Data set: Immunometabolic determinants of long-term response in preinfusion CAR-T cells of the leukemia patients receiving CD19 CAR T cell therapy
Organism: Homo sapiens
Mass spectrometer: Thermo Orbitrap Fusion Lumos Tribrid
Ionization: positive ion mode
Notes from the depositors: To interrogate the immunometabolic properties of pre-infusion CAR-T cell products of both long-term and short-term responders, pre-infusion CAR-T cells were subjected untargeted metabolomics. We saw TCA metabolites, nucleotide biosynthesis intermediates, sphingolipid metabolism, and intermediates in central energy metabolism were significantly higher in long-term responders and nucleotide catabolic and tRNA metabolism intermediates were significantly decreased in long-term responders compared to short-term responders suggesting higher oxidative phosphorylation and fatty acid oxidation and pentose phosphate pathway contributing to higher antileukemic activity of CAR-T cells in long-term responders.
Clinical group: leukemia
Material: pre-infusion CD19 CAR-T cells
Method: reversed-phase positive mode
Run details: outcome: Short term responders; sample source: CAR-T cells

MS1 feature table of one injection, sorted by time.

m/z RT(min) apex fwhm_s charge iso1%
542.7470 0.97 1.2e6 2 - -
124.9375 0.97 9.9e5 3 - -
305.9491 0.97 8.8e5 2 - -
524.8066 0.98 1.4e6 2 - -
322.8627 0.98 1.3e6 2 - -
644.7648 0.98 1.0e6 3 - -
724.7062 0.98 5.4e5 2 - -
131.1178 0.99 1.6e6 4 - -
398.8397 0.99 1.1e6 3 - -
240.9251 0.99 8.5e5 3 - -
764.7237 0.99 7.4e5 3 - -
518.7987 0.99 5.7e5 2 - -
600.8016 1.00 1.4e6 3 - -
113.0344 1.00 8.0e5 4 - -
862.7001 1.00 8.0e5 2 - -
720.7603 1.00 5.0e5 2 - -
638.7572 1.00 3.2e5 2 - -
170.0423 1.01 8.2e5 3 - -
192.0244 1.01 6.1e5 3 - -
209.0727 1.01 6.0e5 3 - -
360.8839 1.01 4.9e5 3 - -
280.0921 1.01 3.9e5 3 - -
461.0412 1.01 3.5e5 5 - -
169.1222 1.01 3.5e5 84 - -
151.0754 1.01 2.9e5 36 - -
141.1274 1.01 2.6e5 31 - -
221.0422 1.01 2.3e5 3 - -
338.9020 1.01 1.8e5 10 - -
253.0084 1.01 1.8e5 9 - -
762.9587 1.02 1.0e6 3 - -
325.0272 1.02 7.8e5 3 - -
882.9169 1.02 4.0e5 3 - -
860.9347 1.02 3.5e5 6 - -
838.9525 1.02 2.6e5 5 - -
740.9768 1.02 2.6e5 4 - -
151.1118 1.02 2.5e5 140 - -
778.9327 1.02 2.3e5 4 - -
958.9115 1.02 1.9e5 5 - -
980.8936 1.02 1.8e5 2 - -
165.0757 1.03 1.4e6 4 - -
